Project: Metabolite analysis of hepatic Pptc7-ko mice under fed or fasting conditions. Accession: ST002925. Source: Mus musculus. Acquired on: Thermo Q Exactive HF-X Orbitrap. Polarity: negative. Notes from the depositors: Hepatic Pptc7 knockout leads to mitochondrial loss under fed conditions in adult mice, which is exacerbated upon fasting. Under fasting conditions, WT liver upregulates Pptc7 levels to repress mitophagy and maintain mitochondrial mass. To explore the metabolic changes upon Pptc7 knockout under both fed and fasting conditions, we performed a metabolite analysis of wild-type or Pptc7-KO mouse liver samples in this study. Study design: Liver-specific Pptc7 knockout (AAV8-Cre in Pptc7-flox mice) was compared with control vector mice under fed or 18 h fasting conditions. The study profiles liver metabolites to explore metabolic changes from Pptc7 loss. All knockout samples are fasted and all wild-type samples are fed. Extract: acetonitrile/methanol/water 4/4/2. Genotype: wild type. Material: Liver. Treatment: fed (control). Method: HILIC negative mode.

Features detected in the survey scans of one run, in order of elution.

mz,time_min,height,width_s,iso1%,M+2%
220.0319,7.88,1.3e6,5,-,-
127.0003,7.88,1.1e6,8,-,-
239.0395,7.88,8.7e5,5,-,-
140.9850,7.88,6.7e5,5,-,-
184.0095,7.88,6.2e5,10,-,-
578.3463,7.89,3.2e6,5,30,-
761.5818,7.89,2.0e6,3,40,14
114.0299,7.89,1.8e6,5,-,-
299.0060,7.89,1.4e6,8,-,-
619.2888,7.89,1.2e6,3,32,-
97.0033,7.89,1.1e6,5,-,-
141.1234,7.89,9.4e5,5,-,-
504.3095,7.89,8.7e5,4,20,-
283.0780,7.89,6.2e5,6,-,-
197.9626,7.90,1.1e6,7,-,-
141.0459,7.90,6.5e5,10,-,-
480.3094,7.92,3.8e6,4,25,4
85.0033,7.92,1.5e6,8,-,-
124.0006,7.92,1.1e6,10,-,-
223.0196,7.93,3.8e6,9,-,-
143.9905,7.93,2.5e6,8,-,-
88.9698,7.93,1.3e6,3,-,-
305.0230,7.93,1.1e6,8,-,-
636.3498,7.93,6.7e5,3,31,-
170.9961,7.94,1.6e6,4,-,-
283.0283,7.94,8.5e5,8,15,-
158.9382,7.94,5.1e5,7,-,-
313.9308,7.95,1.3e6,2,-,-
89.0786,7.95,1.1e6,3,-,-
286.9117,7.95,1.1e6,2,-,-
242.0515,7.95,7.5e5,4,-,-
94.9237,7.95,6.5e5,3,-,-
288.9087,7.95,4.7e5,2,-,-
235.9533,7.96,3.0e6,4,-,-
89.0771,7.96,2.1e6,4,-,-
217.8777,7.96,1.8e6,2,-,-
216.8800,7.96,1.7e6,2,-,-
144.8654,7.96,1.5e6,2,-,-
146.8625,7.96,9.8e5,2,-,-
194.8528,7.96,9.8e5,2,-,-
218.8759,7.96,9.7e5,2,-,-
170.8324,7.96,7.2e5,4,-,-
140.9857,7.96,6.7e5,8,-,-
259.8160,7.97,3.4e6,2,-,-
243.8990,7.97,2.8e6,2,-,-
189.8610,7.97,2.3e6,3,-,-
191.8574,7.97,1.9e6,2,-,-
626.3463,7.97,1.8e6,3,32,-
140.9076,7.97,1.3e6,4,-,-
245.8945,7.97,1.1e6,2,-,-
218.0059,7.97,1.1e6,11,-,-
143.0202,7.97,9.9e5,10,-,-
193.8534,7.97,8.9e5,2,-,-
187.8602,7.97,8.7e5,3,-,-
172.8418,7.97,5.7e5,2,-,-
244.8968,7.97,5.5e5,2,-,-
303.2327,7.97,5.1e5,20,-,-
225.9261,7.97,4.9e5,4,-,-
602.3465,7.97,2.8e6,3,33,17
206.9741,7.97,1.3e6,3,-,-
201.8015,7.97,1.0e6,3,-,-
210.1492,7.97,8.8e5,2,-,-
578.3025,7.97,8.4e5,3,-,-
213.9506,7.97,7.2e5,2,-,-
528.3098,7.97,7.0e5,3,-,-
163.9545,7.97,6.9e5,2,-,-
211.9856,7.97,6.4e5,6,-,-
183.9267,7.97,5.7e5,3,-,-
193.8149,7.97,5.7e5,3,-,-
174.8387,7.97,5.3e5,3,-,-
212.9432,7.97,4.7e5,3,-,-
258.0552,7.98,3.2e6,3,11,-
162.8416,7.98,2.5e6,5,-,-
261.0547,7.98,2.0e6,2,-,-
121.9430,7.98,1.4e6,12,-,-
175.0241,7.98,1.3e6,8,-,-
132.8992,7.98,1.2e6,3,-,-
124.9870,7.98,1.2e6,10,-,-
224.0671,7.98,1.1e6,4,-,-
158.8458,7.98,9.4e5,5,-,-
137.8910,7.98,9.0e5,3,-,-
256.0590,7.98,8.7e5,3,-,-
294.0319,7.98,6.8e5,2,-,-
274.0929,7.98,6.8e5,2,-,-
269.0545,7.98,6.4e5,4,-,-
179.9550,7.98,5.8e5,4,-,-
168.8313,7.98,5.5e5,4,-,-
445.0775,7.99,4.2e6,4,23,-
119.9460,7.99,3.9e6,12,-,-
164.8354,7.99,3.7e6,8,-,-
192.9579,7.99,1.8e6,9,-,-
190.0714,7.99,8.2e5,3,-,-
268.8007,7.99,6.0e5,4,-,-
269.0453,7.99,5.2e5,4,-,-
128.8912,8.00,3.5e6,7,-,-
118.9685,8.00,2.1e6,4,-,-
556.3186,8.00,6.8e5,4,-,-
150.8857,8.01,6.1e5,7,-,-
152.8828,8.01,5.8e5,7,-,-
619.2888,8.01,5.5e5,5,32,-
176.9803,8.02,1.0e6,9,-,-
554.3018,8.03,4.1e6,2,28,34
504.3095,8.03,1.8e6,3,33,-
152.9357,8.03,7.4e5,7,12,76
579.3494,8.03,6.8e5,3,-,-
129.8919,8.03,4.8e5,7,-,-
88.9690,8.04,3.1e6,3,-,-
530.3018,8.04,2.8e6,5,27,31
118.9685,8.04,2.1e6,6,-,-
96.9211,8.04,1.8e6,6,-,-
94.9894,8.04,1.7e6,3,-,-
89.0389,8.04,1.1e6,5,-,-
125.0001,8.04,9.7e5,5,-,-
144.0657,8.04,7.5e5,5,-,-
146.8658,8.05,1.2e6,6,-,-
171.0767,8.05,8.4e5,5,-,-
96.9865,8.05,7.5e5,5,-,-
160.9068,8.05,5.6e5,5,-,-
114.9195,8.05,5.5e5,4,-,-
148.8629,8.05,4.7e5,6,-,-
130.8883,8.05,3.8e6,7,12,38
158.9087,8.05,2.9e6,7,-,-
117.0183,8.05,2.2e6,4,-,-
108.9009,8.05,1.5e6,6,-,-
144.8687,8.05,1.2e6,6,-,-
168.9133,8.05,1.0e6,8,-,-
110.8979,8.05,9.9e5,6,-,-
116.0343,8.05,9.1e5,5,-,-
145.0497,8.05,6.5e5,4,-,-
187.0969,8.05,5.0e5,5,-,-
286.9117,8.06,3.0e6,5,-,-
232.9242,8.06,2.7e6,5,-,-
209.9337,8.06,2.5e6,5,-,-
288.9087,8.06,1.4e6,5,-,-
112.9214,8.06,1.3e6,5,-,-
602.3024,8.06,1.3e6,3,31,33
145.0609,8.06,1.1e6,4,-,-
211.9303,8.06,9.7e5,6,-,-
170.9104,8.06,7.2e5,7,-,-
212.9276,8.06,6.7e5,5,-,-
578.3023,8.07,1.2e6,3,38,29
626.3458,8.07,7.3e5,3,49,-
258.0552,8.08,4.1e6,2,-,-
164.8386,8.08,3.1e6,3,-,-
261.0548,8.08,2.6e6,2,-,-
186.9240,8.08,2.4e6,2,-,-
317.0512,8.08,1.6e6,3,-,-
166.8349,8.08,1.5e6,3,-,-
224.0673,8.08,1.3e6,2,-,-
335.1344,8.08,1.0e6,2,-,-
256.0590,8.08,9.2e5,3,-,-
219.0441,8.08,7.9e5,2,-,-
528.3094,8.08,7.7e5,3,-,-
233.0299,8.08,7.6e5,38,-,-
227.2145,8.08,7.5e5,3,-,-
138.8592,8.08,7.0e5,8,-,-
188.0921,8.08,6.5e5,2,-,-
194.9551,8.08,6.2e5,9,-,-
147.0289,8.08,5.9e5,4,-,-
260.1498,8.08,5.3e5,2,-,-
161.8415,8.08,5.0e5,8,-,-
242.1759,8.08,4.7e5,7,-,-
74.0237,8.08,4.7e5,84,-,-
167.8332,8.09,3.7e6,3,9,98
135.8938,8.09,3.5e6,3,-,-
84.9501,8.09,3.4e6,3,-,-
153.8677,8.09,3.0e6,3,-,-
254.0798,8.09,2.9e6,3,11,34
145.0133,8.09,2.5e6,3,7,-
191.0190,8.09,2.1e6,3,-,-
155.8647,8.09,2.0e6,3,-,-
558.3337,8.09,2.0e6,3,33,36
602.3464,8.09,1.8e6,3,30,-
228.0089,8.09,1.6e6,7,-,-
83.0128,8.09,1.5e6,3,-,-
445.0773,8.09,1.3e6,2,-,-
137.8909,8.09,1.2e6,3,-,-
201.8013,8.09,1.1e6,2,-,-
226.7746,8.09,1.1e6,2,-,-
189.8609,8.09,1.1e6,2,-,-
88.0394,8.09,1.1e6,15,-,-
85.0285,8.09,9.8e5,4,-,-
294.0321,8.09,9.0e5,2,-,-
146.0813,8.09,8.0e5,3,-,-
114.9351,8.09,7.7e5,2,-,-
191.8574,8.09,7.1e5,2,-,-
94.0288,8.09,6.9e5,3,-,-
115.0027,8.09,6.3e5,11,-,-
137.9857,8.09,5.7e5,3,-,-
206.9740,8.09,5.4e5,2,-,-
193.8149,8.09,5.0e5,2,-,-
170.8324,8.09,4.8e5,3,-,-
190.8586,8.10,3.9e6,2,-,-
90.0267,8.10,3.8e6,11,-,-
192.8557,8.10,2.6e6,2,-,-
171.8307,8.10,1.9e6,3,-,-
135.9701,8.10,1.7e6,42,-,-
167.8361,8.10,1.6e6,3,-,-
96.9688,8.10,7.3e5,3,-,-
144.8654,8.10,7.1e5,2,-,-
235.9533,8.11,3.9e6,32,-,-
580.3622,8.11,3.2e6,3,35,-
508.3406,8.11,2.8e6,3,26,-
171.0267,8.11,2.0e6,12,-,-
114.9352,8.11,1.0e6,3,-,-
130.9912,8.11,9.8e5,5,-,-
506.3253,8.11,9.3e5,3,28,-
283.0780,8.11,5.2e5,6,-,-
94.9796,8.12,1.9e6,4,-,-
568.3622,8.12,5.9e5,3,28,-
504.3095,8.13,2.2e6,3,29,-
530.3020,8.14,2.3e6,3,27,37
636.3496,8.14,1.9e6,3,37,-
174.0012,8.14,1.4e6,13,-,-
281.0988,8.14,1.4e6,5,-,-
557.3212,8.14,1.4e6,3,26,-
537.3311,8.14,1.1e6,3,26,-
116.9276,8.14,9.2e5,13,-,-
584.3570,8.14,5.6e5,3,-,-
83.0128,8.14,4.9e5,3,-,-
123.9011,8.15,3.9e6,61,-,-
253.0311,8.15,2.3e6,7,-,-
167.9309,8.15,1.6e6,55,-,-
158.9382,8.15,1.5e6,11,-,-
155.8733,8.15,1.3e6,30,-,-
201.1126,8.15,9.4e5,4,-,-
130.0500,8.15,8.1e5,18,-,-
157.8712,8.15,6.5e5,18,-,-
540.3312,8.15,6.0e5,4,47,-
599.3206,8.15,6.0e5,3,-,-
552.3309,8.16,1.3e6,3,25,-
290.9450,8.16,8.2e5,10,11,-
141.0461,8.16,6.8e5,8,-,-
162.9816,8.16,6.2e5,17,-,-
374.2447,8.16,5.5e5,41,26,-
305.0124,8.16,5.1e5,9,-,-
140.9846,8.18,6.8e5,6,-,-
125.8992,8.19,1.8e6,50,-,-
140.9073,8.19,1.8e6,5,-,-
114.9353,8.19,1.4e6,5,-,-
141.1233,8.19,1.2e6,5,-,-
146.8493,8.19,9.2e5,5,-,-
89.0771,8.19,8.5e5,5,-,-
147.0792,8.19,6.2e5,5,-,-
246.0745,8.20,2.8e6,6,12,-
99.0077,8.20,1.6e6,2,-,-
147.0441,8.20,1.2e6,6,9,-
169.9280,8.20,5.4e5,55,-,-
148.9055,8.20,4.7e5,5,-,-
249.0491,8.21,6.2e5,6,-,-
322.0607,8.21,4.7e5,6,-,-
197.9626,8.22,6.7e5,39,-,-
116.0244,8.25,2.2e6,13,-,-
85.0033,8.25,1.2e6,5,-,-
79.9563,8.25,9.5e5,2,-,-
116.9335,8.25,6.8e5,40,-,-
80.9642,8.26,3.7e6,4,-,-
110.9748,8.26,1.7e6,4,-,-
114.9353,8.26,1.5e6,5,-,-
124.0006,8.26,1.2e6,47,-,-
140.9859,8.26,8.6e5,11,-,-
146.9075,8.27,1.1e6,54,-,-
127.0003,8.29,2.7e6,21,-,-
117.0182,8.29,6.3e5,6,-,-
524.2992,8.30,5.0e5,3,-,-
119.9459,8.31,1.2e6,2,-,-
114.9353,8.33,1.4e6,4,-,-
85.0033,8.33,1.2e6,12,-,-
103.0390,8.33,1.0e6,15,-,-
127.8963,8.33,6.2e5,47,-,-
130.0580,8.34,4.8e5,5,-,-
129.0184,8.36,1.3e6,13,7,-
119.9460,8.36,1.2e6,10,-,-
99.0077,8.37,1.5e6,9,6,-
116.9715,8.37,9.9e5,44,-,-
187.0969,8.37,9.1e5,4,13,-
188.0453,8.37,7.2e5,5,-,-
130.9562,8.37,6.5e5,6,-,-
131.0838,8.37,5.8e5,5,-,-
208.9341,8.38,1.7e6,9,-,-
288.0765,8.38,1.7e6,5,14,-
226.0748,8.38,1.5e6,5,-,-
283.1638,8.38,1.2e6,3,16,-
272.0989,8.38,1.1e6,5,16,14
215.0644,8.38,1.1e6,6,-,-
210.9310,8.38,6.6e5,9,-,-
88.9688,8.38,6.1e5,9,-,-
294.0935,8.38,5.5e5,7,-,-
370.0793,8.38,5.4e5,7,12,-
304.0523,8.38,4.7e5,5,-,-
141.1232,8.39,9.9e5,10,-,-
116.0244,8.40,2.1e6,4,-,-
116.0244,8.44,2.0e6,11,-,-
313.9308,8.44,1.6e6,60,-,-
141.1265,8.44,6.1e5,13,-,-
99.0077,8.47,1.2e6,2,-,-
99.0077,8.50,1.2e6,2,-,-
261.0072,8.51,3.3e6,4,9,6
124.0064,8.51,1.4e6,4,-,-
218.1029,8.51,1.0e6,4,11,-
79.9563,8.51,9.1e5,4,-,-
141.0452,8.51,6.0e5,2,-,-
140.9839,8.51,5.4e5,4,-,-
285.0855,8.52,1.5e6,5,17,-
114.9353,8.52,1.4e6,13,-,-
84.9501,8.52,1.1e6,34,-,-
94.9796,8.53,2.4e6,66,-,-
131.0340,8.53,8.5e5,2,13,-
116.0496,8.53,6.8e5,5,-,-
296.6168,8.54,2.0e6,4,28,-
282.0842,8.54,1.2e6,5,13,-
594.2415,8.54,5.4e5,4,30,-
131.0340,8.55,2.0e6,2,6,-
99.0077,8.56,1.1e6,3,-,-
215.0645,8.57,6.9e5,7,-,-
288.0764,8.58,1.4e6,4,9,-
85.0033,8.58,1.1e6,5,-,-
130.1814,8.58,8.6e5,4,-,-
272.0989,8.58,8.2e5,4,11,16
111.0078,8.58,8.2e5,15,-,-
226.0748,8.58,5.7e5,7,-,-
370.0793,8.58,4.7e5,4,-,-
128.0344,8.59,1.9e6,4,-,-
140.9071,8.59,1.5e6,5,-,-
141.1233,8.59,1.2e6,5,-,-
129.0184,8.59,1.1e6,8,-,-
129.9899,8.59,1.1e6,4,-,-
184.0095,8.59,7.6e5,69,-,-
146.8491,8.59,7.5e5,5,-,-
147.0792,8.59,6.3e5,5,-,-
140.9857,8.61,9.3e5,11,-,-
99.0077,8.63,1.0e6,4,-,-
317.9764,8.64,5.4e5,31,-,-
85.0033,8.65,1.0e6,12,-,-
140.9839,8.65,5.9e5,9,-,-
103.0391,8.67,1.0e6,10,-,-
158.9881,8.67,5.8e5,68,-,-
235.9733,8.67,3.1e6,35,-,-
143.9905,8.67,2.9e6,63,-,-
305.0228,8.67,1.5e6,43,11,-
99.0077,8.67,9.9e5,5,11,-
147.9620,8.68,6.7e5,56,-,-
127.0003,8.69,2.7e6,35,-,-
116.0244,8.69,2.1e6,14,-,-
119.9460,8.69,1.2e6,14,-,-
148.9693,8.71,1.1e6,56,-,-
120.0373,8.75,1.0e6,35,-,-
141.1264,8.77,5.8e5,9,-,-
283.0284,8.79,2.5e6,41,-,-
189.0398,8.79,5.5e5,4,-,-
234.9754,8.80,1.0e6,57,-,-
99.0077,8.80,1.0e6,5,-,-
119.9460,8.81,1.1e6,5,-,-
141.0466,8.84,8.4e5,26,-,-
230.0464,8.85,1.9e6,7,-,-
111.0077,8.85,7.3e5,3,-,-
87.0441,8.86,7.3e5,5,-,-
114.9353,8.86,7.2e5,7,-,-
99.0077,8.87,1.1e6,7,-,-
306.0335,8.87,5.1e5,7,-,-
244.0671,8.88,2.4e6,12,7,-
217.0478,8.88,1.9e6,12,6,38
272.0621,8.88,1.4e6,11,-,-
129.0184,8.88,1.2e6,45,9,-
135.9700,8.88,9.6e5,25,-,-
128.0344,8.89,2.1e6,18,-,-
85.0033,8.89,1.1e6,12,-,-
245.0431,8.89,5.5e5,12,-,-
84.9501,8.90,1.0e6,2,-,-
140.9075,8.93,1.3e6,5,-,-
146.8496,8.93,5.6e5,5,-,-
381.0091,8.94,1.2e6,32,-,-
463.0122,8.94,4.8e5,6,-,-
203.0225,8.95,2.6e6,57,-,-
119.9460,8.95,1.0e6,8,-,-
365.0313,8.95,5.3e5,33,-,-
387.0261,8.95,5.2e5,33,-,-
219.0066,8.95,5.0e5,57,-,-
456.9952,8.95,4.7e5,29,-,-
220.9954,8.96,8.7e5,61,9,-
114.9352,8.96,7.2e5,9,-,-
301.0562,8.97,6.8e5,5,-,-
68.0131,8.98,1.1e6,84,-,-
139.9837,9.00,1.9e6,5,-,-
202.0258,9.00,1.9e6,60,-,-
116.9715,9.00,7.1e5,21,-,-
174.9916,9.00,5.2e5,69,-,-
141.0478,9.01,6.9e5,6,-,-
116.0244,9.02,2.0e6,22,-,-
101.0234,9.03,1.3e6,14,-,-
84.9501,9.04,1.2e6,9,-,-
140.9857,9.04,9.1e5,12,-,-
116.0343,9.06,1.1e6,5,-,-
140.9077,9.07,1.2e6,4,-,-
141.1261,9.07,6.1e5,5,-,-
158.9382,9.07,5.4e5,28,-,-
131.0340,9.11,8.7e5,5,-,-
301.0562,9.12,5.9e5,4,-,-
146.0813,9.13,1.4e6,5,-,-
103.0390,9.13,9.8e5,31,-,-
